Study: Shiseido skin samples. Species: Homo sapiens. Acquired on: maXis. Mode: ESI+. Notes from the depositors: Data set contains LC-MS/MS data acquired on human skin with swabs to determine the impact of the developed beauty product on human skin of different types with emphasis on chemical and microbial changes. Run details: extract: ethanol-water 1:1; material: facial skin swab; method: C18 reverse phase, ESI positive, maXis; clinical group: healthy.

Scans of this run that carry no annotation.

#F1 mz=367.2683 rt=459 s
# Product m/z	relative abundance [%]
365.2706	100
111.1146	86
306.2090	73
163.1464	72
352.1936	72
173.1339	53

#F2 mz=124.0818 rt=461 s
# Product m/z	relative abundance [%]
124.0857	100
96.0793	11
112.0693	2

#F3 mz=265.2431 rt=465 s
# Product m/z	relative abundance [%]
247.2458	100
151.1471	69
155.1423	44
161.1044	40
107.0821	31
191.1909	30
83.0824	28
249.1775	23
195.1711	21
128.0005	8

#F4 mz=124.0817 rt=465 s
# Product m/z	relative abundance [%]
124.0860	100
124.0434	13
123.0941	10
123.9669	9
124.0248	5

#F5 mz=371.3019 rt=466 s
# Product m/z	relative abundance [%]
295.2642	100
117.0874	77
113.0662	18
109.0971	15
204.0822	14
266.9956	14
135.1011	14
161.1479	13
237.2245	12
369.3845	12
219.2057	12
296.2823	12
255.2337	10
369.4383	9
175.0323	8
354.9672	4

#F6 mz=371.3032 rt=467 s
# Product m/z	relative abundance [%]
295.2639	100
296.2613	21
117.0886	16
313.1917	12
96.0862	11
219.2075	10
77.0568	9
333.0893	8
93.0700	8
365.3711	8
284.8188	7
235.1151	7
243.1187	7
314.1200	7
368.4362	7
127.1092	6
237.2241	6
268.2545	6

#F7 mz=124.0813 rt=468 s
# Product m/z	relative abundance [%]
107.0608	100

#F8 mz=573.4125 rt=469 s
# Product m/z	relative abundance [%]
571.4082	100
491.3310	39
372.2282	35
288.9193	33
285.3027	32
226.2296	31
110.8667	31
526.2874	28
367.2781	27
438.8030	27
459.3038	27
520.7748	26
441.1224	26
207.0482	25
331.2125	25
335.2978	24
552.4055	23
570.0184	22

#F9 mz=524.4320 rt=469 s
# Product m/z	relative abundance [%]
507.4226	100
285.2745	40
169.1898	31
271.9312	31
508.4263	27
327.1990	25
386.9832	23
485.2094	23
480.8200	22
521.9792	20
175.1256	18
503.1200	18
506.3396	17
479.3684	17
381.2987	16
509.3718	15
392.3477	13
435.2411	13

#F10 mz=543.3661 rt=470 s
# Product m/z	relative abundance [%]
273.2043	100
293.7000	97
99.0884	82
241.1494	75
215.1615	75
274.2082	74
347.1767	72
264.1771	71
309.2209	69
195.0839	60
429.2861	59
197.0757	58
208.9024	57
510.3083	55
216.1690	54
541.3251	53
442.9349	52
175.1279	52

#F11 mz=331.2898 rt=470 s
# Product m/z	relative abundance [%]
131.0885	100
313.2909	63
309.8853	40
232.8855	39
254.2973	36
329.2096	36
314.0889	31
273.1655	22

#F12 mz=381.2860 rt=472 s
# Product m/z	relative abundance [%]
363.2840	100
365.2246	84
337.9612	79
93.0701	77
283.2387	75

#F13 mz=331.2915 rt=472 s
# Product m/z	relative abundance [%]
261.1149	100
117.0706	67
324.9122	64
164.1148	62
234.1976	60
329.1965	59
311.2959	53
95.0169	50
99.0652	49
185.1367	41
247.9188	39
308.9102	37
314.2894	31
313.1922	18

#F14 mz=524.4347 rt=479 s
# Product m/z	relative abundance [%]
507.4512	100
253.1091	82
510.0190	81
505.9577	80
507.4189	80
366.7969	74
244.1920	64
463.3947	64
239.1475	60
461.3589	60
507.3754	56
182.0847	55
507.5282	55
506.9597	54
377.9951	54
285.2324	53
192.8411	52
498.2271	48

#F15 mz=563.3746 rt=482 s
# Product m/z	relative abundance [%]
157.1204	100
117.0890	68
233.1760	65
99.0794	46
349.2531	39
285.2748	35
306.2384	35
544.4609	34
176.1361	32
411.2626	31
274.9148	31
264.1749	28
429.2741	28
215.1662	26
309.2758	26
311.2541	26
459.2895	26
147.1198	25

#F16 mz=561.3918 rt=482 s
# Product m/z	relative abundance [%]
157.1201	100
175.1321	50
233.1731	46
117.0897	32
177.1195	27
99.0795	23
157.1513	19
166.1319	18
215.1584	18
487.3170	17
291.2158	16
270.7024	16
267.1830	15
87.0422	14
559.1165	14
206.1407	14
544.3572	13
101.0966	12

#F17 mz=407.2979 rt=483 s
# Product m/z	relative abundance [%]
80.9511	100
350.7715	46
140.0386	44
370.7181	42
257.0443	39
389.8188	37
373.3533	20
233.7340	11

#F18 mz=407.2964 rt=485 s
# Product m/z	relative abundance [%]
238.9093	100
384.0332	98
387.2488	67
368.8181	65
389.9721	57
152.9537	20

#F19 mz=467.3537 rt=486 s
# Product m/z	relative abundance [%]
446.4066	100
291.2144	80
179.1722	67
286.2792	62
448.2908	58
431.2306	45
386.6876	45
355.8428	42
271.2535	41
423.1183	41
450.9480	40
464.3688	33
285.8094	29
352.1611	28
335.1718	20
289.9235	14
341.8559	14
451.3314	14

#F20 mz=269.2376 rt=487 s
# Product m/z	relative abundance [%]
237.2210	100
95.0842	93
219.2044	66
164.1489	63
97.1048	57
107.0888	41
220.2167	41
234.8647	33
167.1401	28
163.1467	27
249.9340	26
163.1704	26
135.1235	24
238.2293	22
121.0955	19
247.9693	18
160.8857	14
139.1543	13

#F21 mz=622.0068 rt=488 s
# Product m/z	relative abundance [%]
225.9282	100
274.9320	77
197.1146	71
414.9813	67
165.1009	66
306.1822	63
557.8423	61
263.9457	57
393.9664	50
587.2382	50
619.1080	50
345.9631	49
272.8400	49
272.9954	49
593.6946	48
291.2271	46
281.2631	45
540.0078	45

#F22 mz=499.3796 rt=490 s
# Product m/z	relative abundance [%]
497.3123	100
149.0385	97
420.3787	95
284.8140	86
429.1671	84
339.2509	77
405.9290	75
439.9107	67
496.3035	67
380.7610	58
363.3322	57
217.0990	53
337.3351	53
400.7365	49
497.3754	42
496.4314	34
285.8131	31
199.0130	20

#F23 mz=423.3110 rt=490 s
# Product m/z	relative abundance [%]
421.3317	100
378.2185	41
395.2254	35
185.0086	35
398.2292	31
364.2968	30
400.2369	27
187.0290	26
407.0148	24
213.0523	23
247.2043	23
199.0212	22
396.2540	22
231.0715	21
293.1092	20
359.2082	20
407.3015	19
170.9927	19

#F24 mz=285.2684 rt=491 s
# Product m/z	relative abundance [%]
233.9035	100
217.8824	93
229.2094	91
202.8689	86
256.8834	81
153.1266	72
204.8513	64
269.1813	56
170.9075	49
231.8188	18
243.8816	18

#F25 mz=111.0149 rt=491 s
# Product m/z	relative abundance [%]
101.0068	100
100.0102	94
92.9451	65
108.9414	19

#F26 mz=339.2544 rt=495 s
# Product m/z	relative abundance [%]
337.1099	100
312.8917	69
337.2334	64
301.0658	62
298.3011	55
282.1425	16

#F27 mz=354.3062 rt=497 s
# Product m/z	relative abundance [%]
331.2996	100
332.3102	40
147.0864	29
349.3357	29
315.3595	28
349.3036	24
352.2754	23
254.8328	23
233.0763	19
335.9199	19
306.2551	16
268.8919	15
349.8089	15
256.8286	13
337.7917	8
126.1190	6
270.0505	6
289.9020	6

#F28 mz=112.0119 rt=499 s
# Product m/z	relative abundance [%]
99.5124	100
100.5074	28
106.1735	25
101.0122	21
105.7201	12
101.5087	9

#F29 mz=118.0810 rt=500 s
# Product m/z	relative abundance [%]
118.0848	100
108.5130	25
102.2809	3

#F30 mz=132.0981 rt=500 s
# Product m/z	relative abundance [%]
132.1004	100
86.0954	64
111.0197	32
112.0206	26
118.0223	25
120.0246	24
115.9541	14
129.9109	4

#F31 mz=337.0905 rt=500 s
# Product m/z	relative abundance [%]
125.1332	100
267.2265	95
319.1834	82
317.2106	75
318.8830	69
329.8831	64
268.8475	62

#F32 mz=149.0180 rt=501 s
# Product m/z	relative abundance [%]
121.0250	100

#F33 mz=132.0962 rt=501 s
# Product m/z	relative abundance [%]
132.0992	100
111.0202	44
100.0120	31
87.0985	29
86.0930	19
112.0579	10
109.9252	4

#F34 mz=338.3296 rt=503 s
# Product m/z	relative abundance [%]
321.3145	100
95.0852	75
163.1606	72
322.3145	71
190.9013	66
319.0670	58
135.1171	57
85.1005	54
121.0964	52
111.0866	50
162.9036	49
303.3068	45
149.1347	44
238.2145	43
254.2498	42
278.2960	42
290.8643	42
270.2726	40

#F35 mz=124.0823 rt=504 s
# Product m/z	relative abundance [%]
124.0863	100
123.0912	15
124.5563	1

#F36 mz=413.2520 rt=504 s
# Product m/z	relative abundance [%]
122.0974	100
336.7459	98
80.9479	83
397.4199	80
396.3805	64
411.3261	58
366.4123	52
396.4212	51
377.3340	49
272.1297	47
160.1189	47
395.3642	46
178.1290	42
392.0997	30

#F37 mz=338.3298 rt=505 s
# Product m/z	relative abundance [%]
111.1155	100
321.3170	68
322.3203	68
165.1727	59
295.2196	57
282.2805	54
123.1173	54
167.1525	49
139.1505	43
304.3106	39
200.8593	33
242.8453	32
279.9015	29
221.2241	28
278.9017	27

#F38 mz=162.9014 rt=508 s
# Product m/z	relative abundance [%]
107.0597	100
118.9556	97

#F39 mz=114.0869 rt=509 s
# Product m/z	relative abundance [%]
109.7441	100

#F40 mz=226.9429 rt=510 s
# Product m/z	relative abundance [%]
203.0001	100
209.8977	57
158.9597	51
211.1223	48
144.0515	35

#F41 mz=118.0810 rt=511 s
# Product m/z	relative abundance [%]
76.9195	100

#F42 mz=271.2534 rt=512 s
# Product m/z	relative abundance [%]
184.8872	100
254.9160	94
111.1106	93
139.1461	85
104.0719	60
253.8542	50
131.9233	17

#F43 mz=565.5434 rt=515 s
# Product m/z	relative abundance [%]
310.3105	100
282.2810	81
299.3003	43
311.3105	26
327.3311	22
309.3255	18
281.2950	17
283.2845	14
544.8773	13
300.3100	12
463.2679	9
289.1272	8
151.0846	8
209.1874	8
539.3135	7
129.0898	7
179.1352	6
434.7364	6

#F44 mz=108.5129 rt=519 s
# Product m/z	relative abundance [%]
108.0591	100

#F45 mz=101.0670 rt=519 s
# Product m/z	relative abundance [%]
101.0699	100
97.6575	3

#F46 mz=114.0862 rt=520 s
# Product m/z	relative abundance [%]
114.0889	100
114.0570	25

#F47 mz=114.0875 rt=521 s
# Product m/z	relative abundance [%]
114.0888	100
107.0164	26

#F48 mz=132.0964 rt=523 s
# Product m/z	relative abundance [%]
99.5109	100
132.0975	75
86.0902	61
90.5049	52

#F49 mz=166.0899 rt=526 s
# Product m/z	relative abundance [%]
125.0825	100
121.1010	90
148.0826	83
149.0693	63
124.0836	20

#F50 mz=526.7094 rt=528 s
# Product m/z	relative abundance [%]
190.9031	100
117.0898	63
254.2420	51
95.0815	50
196.1126	45
191.9008	43
207.0979	38
208.9258	35
524.3616	31
309.1958	30
188.9064	29
296.2918	28
233.1722	25
184.8902	25
487.9863	21
411.7978	19
285.8025	17
364.8134	17

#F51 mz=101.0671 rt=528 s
# Product m/z	relative abundance [%]
101.0712	100

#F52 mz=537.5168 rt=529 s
# Product m/z	relative abundance [%]
282.2759	100
299.3056	35
283.2834	24
300.3112	16
281.2928	15
175.1306	14
213.0941	13
233.1734	12
117.0871	11
311.0940	10
253.0468	9
527.3042	9
535.8598	8
97.0983	8
282.3221	8
203.1267	8
499.2780	8
262.2494	7

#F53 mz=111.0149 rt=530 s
# Product m/z	relative abundance [%]
101.9475	100
103.8535	37
85.8974	35

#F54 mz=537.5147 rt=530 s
# Product m/z	relative abundance [%]
282.2801	100
299.3071	34
281.2924	32
283.2800	19
300.3174	9
499.2650	9
535.9647	5
283.3557	5
416.0721	5
284.2786	5
301.2942	5
80.9478	4
375.0278	4
534.6674	4
233.1756	4
477.3085	4
362.8287	4
487.3423	4

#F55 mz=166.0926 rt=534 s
# Product m/z	relative abundance [%]
166.0963	100
124.0845	52
113.8371	5

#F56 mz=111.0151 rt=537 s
# Product m/z	relative abundance [%]
99.5171	100
108.5189	60

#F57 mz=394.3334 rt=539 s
# Product m/z	relative abundance [%]
322.2535	100
323.2533	44
251.1603	25
367.2064	24
324.2635	20
347.8982	17
236.1406	17
229.1033	16
322.2906	15
252.1655	14
124.0844	14
336.2686	13
250.1587	12
273.1058	12
375.0653	10
242.1264	9
279.8427	7

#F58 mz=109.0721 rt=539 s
# Product m/z	relative abundance [%]
109.0753	100
109.1075	31
108.0827	25
109.1990	4

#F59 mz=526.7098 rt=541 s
# Product m/z	relative abundance [%]
190.9020	100
208.9104	78
191.9135	43
344.0179	36
523.4658	31
237.1471	29
292.9146	25
465.6818	24
337.8125	18
289.8986	16
494.9191	4

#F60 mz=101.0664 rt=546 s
# Product m/z	relative abundance [%]
101.0712	100
101.5217	8

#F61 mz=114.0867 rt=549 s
# Product m/z	relative abundance [%]
114.0893	100
92.9673	3

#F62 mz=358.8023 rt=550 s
# Product m/z	relative abundance [%]
190.9008	100
208.9108	36
159.9978	31
356.7823	16
104.0485	9

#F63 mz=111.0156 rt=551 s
# Product m/z	relative abundance [%]
101.0083	100
97.0140	67

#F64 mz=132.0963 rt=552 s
# Product m/z	relative abundance [%]
86.0947	100
100.0113	18
111.0199	17
90.0588	13

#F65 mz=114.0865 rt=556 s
# Product m/z	relative abundance [%]
114.0903	100
112.5779	8
84.8023	4

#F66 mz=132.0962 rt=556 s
# Product m/z	relative abundance [%]
86.0941	100
116.9708	96
112.0785	78
115.9599	75

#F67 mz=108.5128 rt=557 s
# Product m/z	relative abundance [%]
107.9655	100
108.0793	47

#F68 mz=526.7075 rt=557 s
# Product m/z	relative abundance [%]
190.9007	100
345.8105	24
302.0917	24
340.2027	23
359.9956	21
191.8958	19
188.0735	16
332.9071	16
524.8812	15
253.2192	15
327.2001	13
358.0008	12
233.2187	12
301.2209	12
510.4161	12
491.1133	11
478.4816	7
433.0997	4

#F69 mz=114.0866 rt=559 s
# Product m/z	relative abundance [%]
93.5029	100
110.5150	75
107.7271	16

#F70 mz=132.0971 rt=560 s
# Product m/z	relative abundance [%]
132.1008	100
110.0171	30
86.0941	30
116.0016	24
116.9695	24
115.9615	21
82.9464	5

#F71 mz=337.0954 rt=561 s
# Product m/z	relative abundance [%]
312.0013	100
335.3163	99
317.1834	83
193.1118	82
290.9262	81
125.1275	33

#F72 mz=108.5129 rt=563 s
# Product m/z	relative abundance [%]
99.0463	100

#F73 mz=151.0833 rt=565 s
# Product m/z	relative abundance [%]
151.0863	100
133.9812	29

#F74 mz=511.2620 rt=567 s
# Product m/z	relative abundance [%]
142.9378	100
469.3740	16
470.3784	12
160.9442	12
470.4186	9
144.9326	9
107.0815	7
240.8787	7
264.8979	7
394.9803	6
465.4822	5
467.3609	5
508.8195	5
359.2621	5
509.4184	5
194.1123	5
469.0106	5
340.2611	4
